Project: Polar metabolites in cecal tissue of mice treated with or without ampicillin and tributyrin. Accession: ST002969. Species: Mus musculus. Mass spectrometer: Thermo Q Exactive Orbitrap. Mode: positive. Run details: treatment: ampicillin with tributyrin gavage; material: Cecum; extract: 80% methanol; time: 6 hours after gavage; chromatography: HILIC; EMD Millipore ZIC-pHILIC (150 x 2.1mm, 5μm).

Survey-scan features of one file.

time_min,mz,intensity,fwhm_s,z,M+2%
5.07,748.576,8.7e4,20,-,-
5.07,787.665,5.7e4,15,-,-
5.10,106.086,3.3e5,18,-,-
5.10,176.092,1.6e5,24,-,-
5.10,226.119,7.7e4,15,-,-
5.10,753.561,1.7e5,44,-,-
5.10,796.620,8.4e4,40,1,-
5.10,720.550,7.3e4,44,-,-
5.10,602.522,5.9e4,9,-,-
5.13,838.630,2.0e5,49,-,-
5.13,790.620,1.8e5,45,-,-
5.13,729.561,7.8e4,40,-,-
5.13,759.636,7.1e4,9,-,-
5.13,741.525,6.5e4,36,-,-
5.16,837.617,1.2e5,45,-,-
5.16,637.304,1.1e5,56,-,-
5.16,795.607,8.5e4,33,-,-
5.19,516.316,4.7e5,9,-,-
5.19,751.546,1.4e5,47,-,-
5.22,475.325,2.5e5,29,-,-
5.22,749.530,1.2e5,44,-,-
5.22,778.573,8.6e4,38,-,-
5.22,638.335,6.1e4,35,-,-
5.22,797.587,6.0e4,29,-,-
5.25,718.573,6.6e4,25,-,-
5.25,830.568,6.3e4,38,-,-
5.28,814.629,1.5e5,47,1,-
5.28,706.538,1.2e5,42,-,-
5.28,832.583,1.1e5,45,-,-
5.28,872.709,6.8e4,40,-,-
5.31,774.542,8.4e4,40,-,-
5.34,731.542,1.3e5,44,-,-
5.34,840.642,6.1e4,20,-,-
5.37,703.546,8.6e4,24,-,-
5.37,450.290,6.2e4,40,-,-
5.37,584.326,6.2e4,16,-,-
5.40,603.292,1.7e5,27,1,-
5.40,601.335,1.5e5,27,-,-
5.43,582.312,8.2e4,18,-,-
5.46,245.138,1.3e5,13,-,-
5.46,204.123,1.2e5,49,-,-
5.46,256.077,1.0e5,16,-,-
5.46,212.059,1.0e5,27,-,-
5.46,72.976,7.0e4,15,-,-
5.47,583.324,2.1e5,25,-,-
5.49,250.094,3.9e5,15,1,-
5.49,368.044,2.5e5,11,1,-
5.49,271.060,1.3e5,35,1,-
5.49,280.175,7.8e4,15,-,-
5.50,527.317,2.1e5,24,-,-
5.50,599.319,2.0e5,20,-,-
5.50,621.306,1.4e5,36,1,-
5.50,525.302,6.4e4,16,-,-
5.50,496.203,5.6e4,9,-,-
5.52,160.043,4.7e5,20,1,5
5.52,208.097,6.6e4,22,-,-
5.53,667.297,5.9e5,27,1,13
5.53,579.292,3.5e5,18,-,-
5.53,581.308,2.0e5,18,-,-
5.53,613.281,1.1e5,13,-,-
5.53,652.402,1.0e5,16,-,-
5.53,605.307,6.3e4,22,-,-
5.53,491.299,6.3e4,16,-,-
5.55,407.239,1.3e5,24,-,-
5.55,202.053,8.1e4,20,-,-
5.56,526.314,6.3e5,27,-,-
5.56,734.271,1.2e5,27,-,-
5.56,666.285,6.8e4,22,-,-
5.56,600.322,6.2e4,15,-,-
5.59,597.303,3.0e5,20,1,-
5.59,580.296,1.1e5,16,-,-
5.62,524.298,1.8e5,22,-,-
5.62,447.129,1.3e5,18,-,-
5.62,583.350,6.9e4,7,-,-
5.64,324.138,2.0e5,29,1,-
5.64,217.155,9.5e4,20,-,-
5.64,207.138,8.4e4,27,-,-
5.64,174.113,8.4e4,33,-,-
5.65,573.304,1.4e5,15,-,-
5.65,555.292,1.3e5,20,-,-
5.65,538.320,8.3e4,9,-,-
5.65,728.389,6.5e4,18,-,-
5.68,665.281,1.8e5,31,-,-
5.68,526.191,1.3e5,16,-,-
5.71,839.429,2.4e5,16,1,-
5.71,574.339,5.7e4,13,-,-
5.73,362.254,1.9e5,24,-,-
5.74,707.361,7.6e4,11,-,-
5.77,554.254,5.1e5,64,-,-
5.77,686.405,2.9e5,33,-,-
5.77,482.348,1.9e5,22,-,-
5.77,727.387,1.8e5,27,-,-
5.77,583.351,9.6e4,25,-,-
5.79,184.133,1.2e5,16,1,-
5.79,202.144,1.1e5,36,-,-
5.80,613.282,1.2e5,11,-,-
5.80,612.229,9.6e4,16,-,-
5.82,255.065,2.2e5,15,1,-
5.83,519.298,4.8e5,20,-,-
5.83,465.266,2.9e5,18,-,-
5.83,555.257,1.5e5,33,-,-
5.83,734.380,8.3e4,20,-,-
5.86,196.076,3.1e5,24,-,-
5.86,561.357,8.7e4,15,-,-
5.89,164.092,7.1e4,24,-,-
5.89,687.407,1.4e5,20,-,-
5.89,581.336,9.6e4,29,-,-
5.89,530.278,9.3e4,38,-,-
5.89,547.305,8.4e4,44,-,-
5.89,770.604,7.4e4,38,-,-
5.89,722.511,6.2e4,27,-,-
5.92,275.143,1.9e5,15,1,-
5.92,209.154,7.3e4,38,-,-
5.92,619.362,4.8e5,33,-,-
5.92,539.285,2.4e5,36,-,-
5.92,637.304,1.0e5,15,-,-
5.92,768.461,7.7e4,22,-,-
5.92,732.608,7.3e4,13,-,-
5.92,837.547,7.1e4,33,-,-
5.92,838.558,7.1e4,37,-,-
5.92,655.335,7.0e4,15,-,-
5.95,128.071,2.1e5,18,-,-
5.95,174.149,1.2e5,22,-,-
5.95,115.087,7.0e4,24,-,-
5.95,733.376,2.0e5,24,-,-
5.95,792.557,9.5e4,27,1,-
5.95,728.558,8.3e4,48,1,-
5.95,837.618,7.8e4,22,-,-
5.95,568.408,7.2e4,61,-,-
5.95,754.571,6.9e4,38,-,-
5.98,145.097,1.9e5,16,-,-
5.98,126.034,1.8e5,25,-,-
5.98,162.058,1.6e5,18,1,-
5.98,248.132,1.2e5,11,-,-
5.98,206.048,1.1e5,16,-,-
5.98,237.123,5.9e4,18,-,-
5.98,767.457,1.9e5,25,-,-
5.98,620.366,1.8e5,29,1,-
5.98,526.288,1.3e5,18,-,-
5.98,460.252,1.2e5,24,1,-
5.98,742.574,8.6e4,24,-,-
5.98,525.375,8.4e4,24,-,-
5.98,747.608,7.9e4,29,-,-
5.98,731.542,7.3e4,24,-,-
5.98,780.589,5.8e4,37,-,-
6.01,113.034,4.8e5,15,1,-
6.01,97.065,3.9e5,27,1,-
6.01,256.077,1.4e5,13,-,-
6.01,186.113,1.0e5,24,-,-
6.01,726.542,7.7e4,31,-,-
6.01,719.541,6.3e4,42,-,-
6.01,839.635,6.3e4,18,-,-
6.01,832.583,6.2e4,35,-,-
6.01,767.577,6.2e4,16,-,-
6.01,749.531,6.1e4,33,-,-
6.01,730.573,5.6e4,48,-,-
6.04,218.085,5.7e5,33,-,-
6.04,222.092,1.0e5,35,-,-
6.04,275.106,7.3e4,35,-,-
6.04,555.322,2.3e5,18,1,-
6.04,639.192,1.2e5,16,-,-
6.04,692.522,7.0e4,63,1,-
6.04,761.447,6.9e4,65,-,-
6.04,513.299,6.2e4,18,1,-
6.07,240.142,1.7e5,88,-,-
6.07,176.092,8.4e4,26,-,-
6.07,352.152,7.6e4,39,-,-
6.07,256.264,6.4e4,18,-,-
6.07,179.049,6.4e4,20,-,-
6.07,154.086,5.7e4,76,-,-
6.07,519.114,4.2e5,16,1,-
6.07,577.519,8.8e4,39,-,-
6.07,725.426,8.3e4,59,-,-
6.07,519.311,6.8e4,15,1,-
6.07,663.454,6.7e4,73,1,-
6.07,644.400,5.7e4,15,-,-
6.07,731.472,5.7e4,22,-,-
6.10,100.076,6.2e5,108,-,-
6.10,174.022,1.6e5,20,-,-
6.10,367.012,6.0e4,9,-,-
6.10,567.404,1.6e5,67,-,-
6.10,530.298,9.7e4,18,-,-
6.10,482.404,7.0e4,24,-,-
6.13,314.181,1.8e5,18,1,-
6.13,249.090,1.5e5,18,-,-
6.13,176.128,9.6e4,24,-,-
6.13,166.063,6.5e4,7,-,-
6.13,220.100,6.4e4,16,-,-
6.13,743.436,1.0e5,67,1,-
6.13,600.373,9.8e4,18,1,-
6.16,74.060,5.4e5,7,-,-
6.16,210.087,1.2e5,29,-,-
6.16,434.326,8.3e4,16,-,-
6.16,235.119,7.1e4,20,-,-
6.16,296.258,5.9e4,105,-,-
6.16,481.400,1.6e5,18,-,-
6.19,151.110,6.1e5,9,-,-
6.19,194.120,5.7e5,11,-,-
6.19,158.098,4.0e5,9,-,-
6.19,72.977,3.6e5,7,-,-
6.19,307.203,2.7e5,7,-,-
6.19,193.123,2.3e5,7,-,-
6.19,176.109,1.8e5,11,-,-
6.19,106.086,1.8e5,86,-,-
6.19,300.121,1.7e5,16,-,-
6.19,264.269,1.3e5,54,1,-
6.19,228.090,1.0e5,7,-,-
6.19,157.102,8.7e4,11,-,-
6.19,157.097,8.0e4,91,-,-
6.19,250.146,7.1e4,9,-,-
6.19,168.123,6.8e4,27,-,-
6.19,128.107,6.5e4,50,-,-
6.19,175.113,5.9e4,7,-,-
6.19,332.186,5.8e4,84,-,-
6.19,555.309,7.1e4,11,-,-
6.19,584.375,5.8e4,22,-,-
6.22,118.122,1.7e5,27,-,-
6.22,129.102,8.6e4,13,-,-
6.22,278.223,8.2e4,39,-,-
6.22,130.123,7.7e4,73,-,-
6.22,256.264,6.8e4,53,-,-
6.22,313.176,6.3e4,127,-,-
6.22,614.302,2.6e5,15,1,10
6.22,516.335,1.1e5,13,1,-
6.25,58.065,7.6e4,18,-,-
6.25,170.092,7.4e4,15,-,-
6.25,496.273,5.0e5,52,1,-
6.25,533.129,7.1e4,16,1,-
6.28,114.091,4.6e5,81,1,-
6.28,266.284,1.4e5,54,1,-
6.28,219.080,1.2e5,20,-,-
6.31,256.166,1.0e5,82,-,-
6.31,393.223,7.9e4,28,-,-
6.31,111.092,7.8e4,201,-,-
6.31,243.080,5.7e4,26,-,-
6.32,797.468,7.3e5,31,1,15
6.32,456.332,3.2e5,19,1,-
6.32,553.294,1.6e5,17,1,-
6.34,350.117,2.4e5,20,1,-
6.34,417.118,1.5e5,15,1,-
6.34,258.170,5.6e4,20,-,-
6.35,575.356,1.0e5,30,-,-
6.37,243.134,1.8e5,20,-,-
6.37,124.076,6.9e4,22,-,-
6.37,277.199,6.8e4,80,-,-
6.38,556.342,5.3e5,26,1,6
6.38,478.262,4.1e5,48,1,-
6.38,554.277,7.0e4,30,-,-
6.40,192.069,6.0e5,21,1,5
6.40,203.139,3.6e5,28,1,-
6.40,263.139,1.4e5,32,-,-
6.40,279.134,1.0e5,30,-,-
6.40,174.058,8.1e4,22,-,-
6.40,250.129,6.2e4,22,-,-
6.41,574.352,3.0e5,30,-,-
6.41,623.282,1.7e5,19,1,9
6.41,515.287,1.5e5,44,-,-
6.41,444.296,5.7e4,22,-,-
6.43,144.066,2.0e5,26,-,-
6.43,204.087,1.5e5,24,-,-
6.43,176.038,1.5e5,19,-,-
6.43,150.058,8.1e4,21,-,-
6.43,146.063,6.7e4,22,-,-
6.44,554.326,5.2e5,26,-,-
6.47,572.337,3.0e5,30,1,-
6.47,464.284,9.2e4,17,1,-
6.47,445.113,8.8e4,15,1,-
6.47,659.405,7.4e4,17,1,-
6.50,597.287,1.5e5,17,1,9
6.50,562.250,9.1e4,15,-,-
6.50,552.310,9.0e4,24,1,-
6.50,510.289,5.9e4,19,-,-
6.53,137.046,5.4e5,17,1,-
6.53,85.028,1.1e5,11,-,-
6.53,519.114,5.1e5,17,1,7
6.53,563.336,9.3e4,19,1,-
6.53,570.322,6.2e4,54,-,-
6.56,99.055,3.0e5,34,-,-
6.56,162.112,2.8e5,15,1,-
6.56,144.102,2.4e5,23,1,-
6.56,81.045,9.9e4,19,-,-
6.56,158.081,9.1e4,60,-,-
6.56,217.064,6.1e4,39,-,-
6.59,238.253,2.1e5,56,1,-
6.59,152.071,1.4e5,40,-,-
6.59,231.124,6.3e4,62,-,-
6.62,72.977,1.2e5,13,-,-
6.62,306.148,7.3e4,19,-,-
6.63,581.384,7.6e4,75,-,-
6.63,610.213,6.0e4,17,1,-
6.65,112.062,1.8e5,17,-,-
6.65,239.103,1.1e5,17,-,-
6.65,154.061,6.7e4,19,-,-
6.66,546.322,5.1e5,30,1,-
6.68,111.044,1.1e5,21,-,-
6.68,304.212,8.8e4,17,-,-
6.68,206.081,6.5e4,17,-,-
6.72,233.151,1.6e5,30,-,-
6.72,114.055,7.6e4,40,-,-
6.72,248.113,7.4e4,36,-,-
6.72,218.139,5.9e4,21,-,-
6.72,599.395,2.5e5,70,1,-
6.72,533.129,8.8e4,17,1,-
6.75,423.362,1.6e5,86,1,-
6.75,129.066,1.2e5,26,-,-
6.75,142.086,8.1e4,91,-,-
6.75,174.076,6.2e4,42,-,-
6.75,228.123,6.1e4,80,-,-
6.75,441.373,4.7e5,77,1,6
6.75,617.405,1.3e5,72,1,10
6.75,635.415,1.2e5,83,1,-
6.78,229.118,1.5e5,27,-,-
6.78,72.977,1.4e5,15,-,-
6.78,111.055,1.3e5,104,-,-
6.78,213.123,1.1e5,60,-,-
6.78,379.296,8.5e4,45,-,-
6.78,330.202,6.9e4,28,-,-
6.78,204.069,6.9e4,43,-,-
6.78,233.201,6.4e4,26,-,-
6.79,781.473,1.0e5,79,-,-
6.79,760.294,5.9e4,25,-,-
6.81,230.102,6.9e5,32,1,-
6.81,159.076,1.2e5,21,-,-
6.81,166.086,1.0e5,36,-,-
6.81,87.055,6.5e4,60,-,-
6.82,503.119,5.2e5,17,1,6
6.82,605.441,8.0e4,40,-,-
6.82,475.171,7.0e4,21,1,-
6.88,578.280,1.7e5,51,1,-
6.91,276.196,3.5e5,117,-,-
6.91,240.102,2.9e5,17,1,12
6.91,270.155,2.5e5,19,1,-
6.91,253.128,2.2e5,19,-,-
6.91,338.342,1.5e5,93,-,-
6.91,142.123,1.1e5,47,-,-
6.91,251.102,6.0e4,15,-,-
6.91,234.077,5.7e4,66,-,-
6.91,257.150,5.6e4,62,-,-
6.94,229.155,6.3e5,49,1,-
6.94,134.081,4.3e5,114,1,-
6.94,70.065,1.5e5,21,-,-
6.94,309.087,1.3e5,15,-,-
6.94,199.144,1.1e5,34,-,-
6.94,168.096,6.8e4,64,-,-
6.94,182.081,6.1e4,40,-,-
6.94,455.117,5.9e4,25,1,-
6.97,210.080,3.0e5,19,-,-
6.97,172.097,1.7e5,57,-,-
6.97,72.978,1.5e5,10,-,-
6.97,256.077,1.3e5,38,-,-
6.97,237.135,1.0e5,21,-,-
6.97,162.076,7.1e4,40,-,-
6.97,195.088,6.8e4,86,-,-
6.97,97.076,6.7e4,30,-,-
6.97,192.087,5.8e4,43,-,-
6.98,659.361,6.0e4,47,-,-
7.00,180.088,1.6e5,19,-,-
7.00,127.039,7.1e4,82,-,-
7.00,189.124,6.2e4,34,-,-
7.01,594.254,1.1e5,49,-,-
7.01,679.384,8.5e4,21,1,-
7.03,115.050,1.3e5,17,-,-
7.03,190.050,9.4e4,19,-,-
7.03,85.051,6.1e4,19,-,-
7.06,223.108,6.4e4,11,-,-
7.07,771.213,2.3e5,23,1,-
7.07,526.259,5.7e4,15,1,-
7.10,148.043,5.6e5,21,-,-
7.10,176.038,1.4e5,21,-,-
7.10,137.071,7.2e4,19,-,-
7.10,203.085,6.5e4,11,-,-
7.10,690.338,1.3e5,47,1,-
7.10,548.318,8.3e4,36,-,-
7.10,736.457,7.1e4,26,1,-
7.10,521.131,7.1e4,15,1,-
7.13,100.076,6.7e5,64,-,-
7.13,160.097,5.6e5,25,-,-
7.13,191.164,1.9e5,32,-,-
7.13,185.044,1.8e5,19,-,-
7.13,147.113,1.2e5,15,-,-
7.13,364.197,6.9e4,23,-,-
7.13,76.039,6.2e4,19,-,-
7.13,152.050,6.1e4,17,-,-
7.13,107.070,5.8e4,69,-,-
7.13,477.177,1.6e5,15,1,-
7.16,60.081,1.2e5,91,-,-
7.19,72.978,4.7e5,15,-,-
7.19,146.081,2.1e5,26,-,-
7.19,294.101,1.5e5,19,-,-
7.19,137.059,1.4e5,19,-,-
7.19,89.079,1.1e5,68,-,-
7.19,148.060,8.2e4,15,-,-
7.19,62.289,6.8e4,9,-,-
7.19,161.100,5.9e4,17,-,-
7.22,186.222,1.5e5,26,-,-
7.22,173.081,1.3e5,19,-,-
7.22,261.091,1.2e5,21,-,-
7.22,272.097,5.7e4,15,-,-
7.23,461.182,2.7e5,19,1,-
7.23,452.312,2.1e5,53,-,-
